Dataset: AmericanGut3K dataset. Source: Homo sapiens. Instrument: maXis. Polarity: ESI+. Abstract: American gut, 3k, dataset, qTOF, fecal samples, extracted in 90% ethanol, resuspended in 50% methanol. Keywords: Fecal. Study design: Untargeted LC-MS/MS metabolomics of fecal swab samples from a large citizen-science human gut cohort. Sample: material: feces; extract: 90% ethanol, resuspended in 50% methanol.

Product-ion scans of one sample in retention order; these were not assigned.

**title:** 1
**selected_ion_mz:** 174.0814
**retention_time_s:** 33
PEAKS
174.0829=100%
140.9641=21%
113.9436=19%
125.0072=19%
129.9928=17%
138.0388=11%
102.9427=11%
128.0698=11%
125.0676=10%
157.9979=10%
151.1090=9%
$$$$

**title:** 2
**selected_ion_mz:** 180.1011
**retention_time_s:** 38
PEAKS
180.1031=100%
161.0487=9%
156.0741=8%
92.0587=8%
95.0583=7%
109.0513=7%
164.0736=7%
165.9887=7%
103.0716=7%
123.0477=7%
133.0599=6%
162.0533=6%
150.0409=6%
136.0796=6%
149.0135=6%
162.0209=5%
118.9847=4%
$$$$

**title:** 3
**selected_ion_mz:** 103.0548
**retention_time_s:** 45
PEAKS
103.0535=100%
85.5177=6%
$$$$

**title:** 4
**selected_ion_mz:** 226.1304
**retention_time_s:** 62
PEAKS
209.1021=100%
163.0958=38%
191.0877=16%
103.0378=13%
164.0965=9%
123.0685=5%
121.0773=4%
208.9722=4%
147.0631=4%
173.0946=4%
119.0702=4%
179.1190=4%
172.0465=3%
166.0690=3%
147.1144=3%
133.0864=3%
162.0548=3%
133.0642=3%
89.0608=2%
211.8080=2%
132.9053=2%
$$$$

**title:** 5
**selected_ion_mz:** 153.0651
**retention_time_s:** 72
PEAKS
153.0621=100%
108.0787=56%
151.1350=53%
97.0075=51%
109.0778=49%
121.0631=46%
95.0827=34%
107.0801=34%
136.0736=24%
$$$$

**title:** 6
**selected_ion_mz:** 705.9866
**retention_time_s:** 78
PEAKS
644.0126=100%
705.9780=24%
645.0139=10%
603.0312=9%
100.9465=8%
398.0386=8%
518.0098=8%
254.9195=8%
677.9692=8%
190.0268=7%
644.9590=7%
657.9632=7%
622.9814=7%
274.1877=7%
502.0664=7%
607.4510=7%
639.0203=7%
367.8759=6%
84.9597=6%
569.6105=6%
318.0342=6%
325.0894=6%
674.0473=6%
290.9864=6%
353.9268=6%
608.0101=6%
622.0176=6%
548.9412=5%
640.8604=5%
284.9139=5%
373.9855=5%
564.1053=5%
662.9380=5%
210.0283=5%
347.1006=5%
521.9061=5%
$$$$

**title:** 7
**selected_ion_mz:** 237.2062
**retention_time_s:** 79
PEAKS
219.1211=100%
220.9979=92%
88.0791=90%
120.0847=80%
93.0655=76%
149.0800=69%
155.9750=69%
123.0787=63%
190.0926=63%
192.0937=63%
148.0754=59%
89.0553=57%
97.0280=57%
151.1318=57%
230.9600=51%
121.0812=47%
218.1941=47%
210.1220=37%
$$$$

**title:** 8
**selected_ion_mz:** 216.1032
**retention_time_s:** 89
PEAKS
216.1024=100%
186.9707=70%
198.1080=67%
108.0788=61%
77.0361=47%
170.1595=46%
193.1191=46%
131.9286=44%
174.9917=44%
199.0635=42%
116.9268=39%
201.0309=37%
161.1329=35%
$$$$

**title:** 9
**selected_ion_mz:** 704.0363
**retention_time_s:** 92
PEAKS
644.0107=100%
645.0176=15%
80.9447=9%
602.0208=9%
141.0323=7%
314.3669=7%
300.9348=6%
251.0850=6%
328.8863=6%
301.1199=5%
382.9990=5%
464.0869=5%
541.0012=5%
613.0780=5%
263.9368=4%
292.8840=4%
321.8860=4%
411.9855=4%
286.9745=4%
320.8015=4%
586.0853=4%
643.7586=4%
512.7542=4%
626.1507=4%
643.9253=4%
599.8581=4%
601.9479=4%
641.9729=4%
306.9249=3%
449.7194=3%
678.9417=3%
274.9153=3%
311.9412=3%
438.9985=3%
531.1427=3%
265.9411=3%
$$$$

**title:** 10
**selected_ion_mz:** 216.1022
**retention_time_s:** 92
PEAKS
134.0594=100%
183.0250=60%
199.1088=57%
129.0925=54%
135.0086=51%
95.0837=48%
155.0654=48%
111.0935=46%
179.0722=38%
194.9523=38%
198.1044=36%
161.9642=33%
$$$$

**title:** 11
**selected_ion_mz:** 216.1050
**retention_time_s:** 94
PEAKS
165.0873=100%
121.0629=89%
109.1143=87%
197.1511=81%
84.9609=76%
198.0832=76%
121.0515=73%
178.9843=73%
186.9230=73%
155.0698=68%
159.0314=68%
165.0087=68%
173.0804=68%
95.0413=65%
143.9963=62%
147.0816=62%
194.9522=59%
166.0893=54%
170.1192=51%
199.1054=51%
$$$$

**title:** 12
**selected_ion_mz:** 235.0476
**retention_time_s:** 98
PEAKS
235.0510=100%
207.0510=84%
206.1949=62%
102.9705=61%
121.0970=61%
186.9967=61%
173.1144=57%
217.1076=57%
171.0343=54%
126.0899=50%
132.0885=50%
138.1229=48%
128.0600=46%
217.1600=45%
125.0250=43%
162.1022=43%
190.0559=39%
225.0650=39%
163.0234=30%
$$$$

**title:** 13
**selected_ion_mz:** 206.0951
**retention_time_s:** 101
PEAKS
188.0706=100%
146.0596=36%
189.0724=21%
144.0806=13%
118.0623=11%
159.0922=9%
143.0732=5%
147.0613=3%
170.0558=3%
149.1315=3%
151.0297=3%
163.9688=3%
145.0834=2%
146.0880=2%
143.9710=2%
155.0604=2%
130.0675=2%
130.0455=2%
132.0812=2%
103.0373=2%
171.0611=2%
160.0728=2%
143.0320=1%
$$$$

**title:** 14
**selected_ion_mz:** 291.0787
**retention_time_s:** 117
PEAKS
289.0886=100%
291.0811=88%
151.0251=29%
132.1009=19%
195.0571=19%
247.1011=17%
87.0982=14%
251.0780=12%
225.0673=12%
189.1043=11%
214.1379=11%
177.0445=11%
255.0277=11%
256.1704=11%
221.0735=10%
227.2141=10%
260.0604=10%
115.0056=10%
244.0963=10%
261.1112=10%
275.1224=9%
252.1115=9%
249.0864=8%
222.0622=8%
163.0922=8%
173.0740=8%
192.0515=8%
86.0990=7%
102.0593=7%
159.0343=7%
288.1147=7%
186.0924=7%
213.0948=7%
169.0389=7%
181.0367=7%
137.0743=7%
$$$$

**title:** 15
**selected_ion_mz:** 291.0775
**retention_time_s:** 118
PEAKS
289.0883=100%
291.0797=77%
231.0971=11%
195.0611=9%
251.0751=8%
221.0728=8%
177.0453=8%
233.0681=7%
132.0116=7%
149.0626=7%
136.0770=6%
175.0223=6%
181.0358=6%
195.0388=5%
169.0357=5%
195.1021=5%
193.1620=4%
157.1303=4%
147.0480=4%
176.9794=4%
217.0744=4%
133.0153=4%
163.1296=4%
165.0557=4%
240.0714=4%
280.9153=4%
238.0695=4%
247.1042=4%
156.9007=3%
159.0508=3%
207.0969=3%
233.1176=3%
237.0972=3%
207.0602=3%
116.0657=3%
247.0816=3%
$$$$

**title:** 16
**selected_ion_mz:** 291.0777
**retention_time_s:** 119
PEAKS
289.0884=100%
231.0819=9%
133.0197=9%
221.0667=8%
251.0766=8%
203.0675=7%
144.8334=6%
195.0540=6%
247.1011=6%
182.0818=6%
173.1275=5%
289.1357=5%
199.0758=4%
130.0509=4%
159.0375=4%
157.0497=4%
215.0250=4%
285.0614=4%
193.0059=3%
232.0929=3%
283.1558=3%
165.1021=3%
107.0645=3%
153.0745=3%
176.9341=3%
192.9104=3%
261.0814=3%
158.0762=3%
157.1345=3%
226.0502=3%
227.2012=3%
267.8842=3%
289.1660=3%
100.9890=2%
155.0688=2%
177.0638=2%
$$$$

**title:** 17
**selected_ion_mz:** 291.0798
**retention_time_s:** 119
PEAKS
289.0897=100%
177.0444=6%
265.0953=6%
231.0844=5%
207.0529=5%
221.0706=5%
151.0290=4%
189.1202=4%
133.0181=4%
136.0744=4%
232.0865=4%
189.0459=3%
247.1112=3%
251.0736=3%
159.0348=3%
254.1073=3%
244.0897=3%
271.1050=3%
222.9986=3%
173.1377=2%
245.1308=2%
100.0745=2%
190.1249=2%
200.0691=2%
221.0272=2%
269.1596=2%
284.1800=2%
284.8825=2%
235.0220=2%
182.0824=2%
231.0483=2%
254.1290=2%
275.1029=2%
288.2365=2%
148.0450=2%
165.0573=2%
$$$$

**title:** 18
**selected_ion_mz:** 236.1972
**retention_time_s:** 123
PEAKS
81.0383=100%
90.0539=80%
149.0517=80%
120.0776=72%
148.1113=70%
156.0752=70%
218.0865=70%
219.1017=70%
134.0566=68%
165.1042=68%
123.0792=63%
165.0381=60%
133.0895=57%
192.0540=57%
203.8679=57%
150.0936=55%
185.0027=55%
225.0678=55%
121.1048=53%
207.1239=53%
217.1178=53%
209.0937=47%
181.0157=43%
231.0112=43%
155.9785=40%
$$$$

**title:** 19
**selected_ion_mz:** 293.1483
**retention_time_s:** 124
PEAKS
293.1524=100%
274.1283=14%
159.0968=13%
166.0872=13%
252.0526=12%
263.1000=12%
125.9908=10%
232.1073=10%
152.1071=9%
97.0487=9%
253.2611=9%
275.1207=9%
84.0449=8%
133.0797=8%
149.0953=8%
199.0871=8%
275.2609=8%
96.0481=8%
278.0540=8%
84.9591=8%
116.0664=8%
151.0949=7%
185.0301=7%
194.1220=7%
291.1424=7%
185.0111=7%
261.0874=7%
141.1669=7%
185.9837=7%
252.0839=7%
222.0676=6%
168.9806=6%
212.0945=6%
142.0488=6%
167.0349=6%
193.0504=6%
$$$$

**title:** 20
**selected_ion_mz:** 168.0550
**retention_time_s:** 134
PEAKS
168.0552=100%
139.0508=16%
126.0431=15%
84.9595=10%
155.0464=8%
146.0407=8%
148.0572=7%
135.0475=5%
121.0779=4%
113.0332=3%
117.0386=3%
133.0302=3%
109.0344=2%
102.9717=2%
163.0251=2%
141.0485=2%
139.0757=2%
119.0019=2%
123.0940=2%
129.0604=2%
125.0326=2%
122.0311=2%
134.0439=2%
127.0474=2%
131.0561=2%
107.0878=1%
144.0002=1%
162.0743=1%
140.0771=1%
114.9682=1%
120.0047=1%
162.0063=1%
159.0348=1%
162.0517=1%
163.1689=1%
$$$$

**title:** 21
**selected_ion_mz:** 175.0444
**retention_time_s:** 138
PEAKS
175.0443=100%
155.0469=40%
169.0008=14%
157.1156=13%
126.0453=12%
134.0739=11%
162.0500=10%
146.0420=9%
162.9554=9%
116.0697=8%
132.0834=7%
142.0398=6%
145.0149=6%
173.0955=6%
$$$$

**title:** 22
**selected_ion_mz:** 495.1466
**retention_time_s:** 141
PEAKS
495.1474=100%
180.0982=12%
375.2006=9%
327.1361=6%
493.2048=6%
493.1671=6%
181.1080=4%
415.1856=4%
477.2081=4%
265.1125=4%
256.0464=3%
148.0752=3%
198.1112=3%
164.0760=3%
171.0666=3%
370.1084=3%
470.0245=3%
89.0590=3%
221.1342=3%
277.0129=3%
418.0900=3%
199.1450=3%
367.0435=3%
158.1045=3%
142.0390=3%
184.0837=3%
322.0670=3%
335.1024=3%
336.1599=3%
215.0743=3%
292.3423=3%
302.7777=3%
312.0844=3%
332.2082=3%
276.9399=2%
289.1378=2%
$$$$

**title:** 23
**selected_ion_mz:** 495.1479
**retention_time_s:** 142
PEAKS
495.1489=100%
180.1016=16%
375.2051=14%
184.0670=6%
217.1191=6%
182.0889=6%
180.0684=6%
131.0693=5%
218.0590=5%
273.0735=4%
457.0710=4%
130.0519=4%
407.2027=4%
435.9765=4%
375.1359=4%
214.0180=4%
248.1505=4%
479.2078=4%
493.1731=4%
111.0539=4%
153.8500=4%
340.9859=4%
391.2040=4%
141.1021=3%
368.1573=3%
434.2112=3%
296.0697=3%
308.1104=3%
337.2119=3%
399.0913=3%
180.1763=3%
335.1640=3%
337.0846=3%
423.1097=3%
253.1078=3%
429.1821=3%
$$$$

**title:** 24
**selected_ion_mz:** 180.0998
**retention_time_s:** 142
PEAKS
180.1009=100%
135.0895=6%
161.1385=5%
177.0741=4%
117.0659=4%
133.0348=4%
106.0736=3%
138.0640=3%
155.9637=3%
147.0811=3%
151.0433=3%
161.0099=3%
164.0738=3%
121.9938=3%
168.9627=3%
139.9664=3%
175.0599=2%
133.1021=2%
$$$$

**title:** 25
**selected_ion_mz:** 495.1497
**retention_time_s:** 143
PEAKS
495.1506=100%
183.0766=45%
479.2256=14%
180.0994=13%
493.2206=13%
473.0554=8%
339.2549=7%
376.2106=7%
195.0689=7%
219.0922=7%
296.9119=7%
359.1630=6%
409.7536=6%
457.2293=6%
83.0487=6%
161.0670=6%
167.0395=6%
258.1754=6%
375.1603=6%
375.2090=6%
321.2246=6%
181.0743=5%
472.5742=5%
233.0692=5%
163.0342=5%
244.1226=5%
293.0201=5%
317.0370=5%
379.0449=5%
241.0358=5%
493.1377=5%
198.1064=5%
415.2053=5%
133.0878=5%
178.0816=5%
225.0754=5%
$$$$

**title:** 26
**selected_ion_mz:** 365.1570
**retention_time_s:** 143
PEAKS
365.1565=100%
363.1609=36%
305.1570=7%
207.0552=3%
219.0911=3%
182.0826=2%
363.1101=2%
147.0360=2%
238.0427=2%
137.0629=2%
145.0184=2%
331.2827=2%
251.1503=2%
189.0463=2%
134.9734=1%
155.0356=1%
191.0377=1%
204.0740=1%
220.1393=1%
263.1764=1%
348.0918=1%
363.0442=1%
200.0752=1%
233.0675=1%
183.0758=1%
211.0587=1%
161.1088=1%
188.9830=1%
272.1817=1%
278.2734=1%
287.1512=1%
222.1223=1%
306.1599=1%
363.2350=1%
143.1839=1%
229.1598=1%
$$$$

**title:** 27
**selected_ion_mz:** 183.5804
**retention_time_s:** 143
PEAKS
161.0652=100%
139.0519=33%
163.0269=29%
148.0576=17%
126.0447=13%
145.0205=6%
181.0456=6%
135.0460=5%
159.9720=4%
179.0234=3%
168.0751=3%
123.1093=3%
162.0729=3%
137.0089=3%
152.0619=3%
131.9709=3%
97.0283=2%
100.9875=2%
154.0551=2%
166.0615=2%
130.0462=2%
101.9507=2%
118.9993=2%
141.9573=2%
124.0511=2%
149.0935=2%
$$$$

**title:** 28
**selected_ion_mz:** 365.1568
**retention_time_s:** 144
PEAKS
363.1628=100%
365.1596=17%
305.1577=13%
306.1623=3%
$$$$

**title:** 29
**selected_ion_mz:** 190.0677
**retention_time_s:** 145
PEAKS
190.0676=100%
161.0654=51%
139.0515=26%
126.0441=9%
148.0578=7%
181.0360=4%
146.0383=4%
152.0618=3%
135.0484=3%
168.0556=3%
159.0293=2%
169.0019=2%
145.0187=2%
152.0473=2%
140.0290=2%
149.0733=2%
166.1237=2%
163.0229=2%
140.0474=2%
120.0823=1%
147.0363=1%
105.0222=1%
118.0542=1%
137.1667=1%
155.0335=1%
182.0837=1%
103.0385=1%
147.0209=1%
163.0855=1%
164.0311=1%
184.1032=1%
145.0969=1%
170.0462=1%
179.0175=1%
$$$$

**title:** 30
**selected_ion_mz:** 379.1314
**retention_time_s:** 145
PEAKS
377.1417=100%
379.1339=49%
319.1356=13%
277.0929=5%
207.0529=4%
251.0803=3%
321.1211=3%
177.0403=3%
163.0294=2%
233.0754=2%
320.1449=2%
221.0701=2%
265.0936=2%
331.1302=1%
337.0957=1%
219.0923=1%
299.0774=1%
$$$$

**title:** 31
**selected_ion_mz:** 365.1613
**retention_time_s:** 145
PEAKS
363.1629=100%
305.1574=14%
365.1631=7%
306.1621=2%
$$$$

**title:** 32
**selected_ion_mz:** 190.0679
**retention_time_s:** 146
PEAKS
190.0675=100%
161.0655=55%
139.0524=25%
163.0265=10%
126.0449=7%
167.9769=3%
151.0262=3%
168.0530=3%
135.0534=2%
146.0423=2%
119.0672=2%
148.0612=2%
132.1142=2%
154.0980=2%
155.0512=2%
106.9987=2%
181.0231=2%
166.9644=2%
147.0542=1%
159.0781=1%
160.0552=1%
143.0841=1%
121.0342=1%
146.0643=1%
103.0404=1%
$$$$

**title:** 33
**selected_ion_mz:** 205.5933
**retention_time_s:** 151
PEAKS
183.0783=100%
161.0640=67%
163.0284=28%
181.0387=23%
189.0447=17%
145.0163=16%
124.9929=9%
126.0433=9%
148.0570=9%
139.0498=8%
160.0606=6%
182.0720=5%
202.0741=4%
115.0099=4%
143.0069=3%
117.1305=3%
185.0756=3%
151.1218=3%
176.0285=3%
196.0881=3%
125.0356=3%
127.0125=3%
187.0274=3%
100.9906=2%
117.0392=2%
111.0806=2%
$$$$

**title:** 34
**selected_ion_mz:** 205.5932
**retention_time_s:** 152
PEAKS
183.0774=100%
161.0648=54%
139.0523=42%
163.0295=29%
189.0446=25%
145.0163=17%
181.0401=17%
148.0557=13%
126.0430=10%
187.0268=6%
89.0626=5%
86.9090=4%
179.0219=4%
117.0425=4%
196.0854=4%
160.0558=4%
175.0293=3%
$$$$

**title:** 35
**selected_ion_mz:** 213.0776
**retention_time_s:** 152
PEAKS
213.0770=100%
139.0527=47%
147.0397=40%
178.9991=26%
183.0809=26%
161.0651=25%
174.0742=15%
205.0156=14%
180.0208=12%
207.0530=11%
145.0207=10%
211.0482=9%
138.0295=9%
148.0591=8%
134.0726=8%
146.1273=8%
163.0592=8%
132.0840=8%
182.0544=8%
116.9632=7%
126.0458=7%
76.0403=7%
130.9667=7%
190.0669=7%
191.0681=7%
135.0526=7%
148.0804=7%
80.0482=7%
142.9766=6%
156.0984=6%
197.0123=6%
$$$$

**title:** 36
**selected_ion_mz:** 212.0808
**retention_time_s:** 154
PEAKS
212.0815=100%
183.0782=27%
161.0647=21%
148.0580=8%
139.0516=7%
168.0538=5%
174.0719=4%
181.0407=3%
152.0599=2%
190.0686=2%
135.0485=2%
146.0381=2%
126.0416=2%
147.0380=2%
205.0154=1%
103.0402=1%
173.0783=1%
156.0387=1%
195.1189=1%
183.0211=1%
116.0255=1%
133.0880=1%
157.0740=1%
145.0149=1%
189.0434=1%
86.0942=1%
159.0501=1%
140.0540=1%
160.0648=1%
151.0909=1%
176.9833=1%
84.0810=1%
133.0465=1%
100.9868=1%
142.9989=1%
$$$$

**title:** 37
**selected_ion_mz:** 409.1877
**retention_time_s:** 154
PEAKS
407.1888=100%
349.1838=11%
409.1905=7%
350.1863=2%
$$$$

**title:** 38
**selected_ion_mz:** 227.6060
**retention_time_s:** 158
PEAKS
205.0930=100%
161.0640=53%
207.0542=42%
163.0274=42%
183.0794=39%
208.0965=34%
189.0455=20%
180.1020=19%
139.0537=16%
181.0402=13%
174.0743=12%
225.0645=12%
196.0872=9%
148.0557=8%
152.0590=8%
132.0586=7%
150.1010=7%
145.0174=6%
126.0498=6%
143.0025=5%
161.0201=5%
226.0518=5%
160.0649=5%
166.0470=4%
209.0991=4%
205.0409=4%
149.0951=4%
150.0561=4%
127.1161=4%
177.0506=4%
177.0360=3%
$$$$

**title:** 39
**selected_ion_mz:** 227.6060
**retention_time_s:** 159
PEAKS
205.0908=100%
161.0642=57%
207.0537=44%
183.0788=41%
163.0287=21%
139.0535=20%
189.0433=17%
181.0382=17%
145.0191=15%
208.0982=11%
148.0567=9%
225.0641=9%
196.0846=7%
187.0301=5%
180.1031=5%
177.0445=3%
126.0446=3%
120.0822=3%
184.0855=3%
208.0537=3%
108.0435=3%
160.0610=3%
$$$$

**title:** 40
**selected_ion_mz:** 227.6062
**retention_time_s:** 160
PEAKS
205.0919=100%
183.0788=54%
161.0650=50%
207.0551=37%
163.0293=37%
181.0387=22%
139.0545=14%
189.0439=14%
225.0628=13%
180.1026=9%
148.0580=8%
145.0177=8%
174.0758=8%
124.9868=7%
89.0615=6%
196.0807=5%
208.0564=5%
164.1852=5%
219.0517=5%
183.0285=4%
$$$$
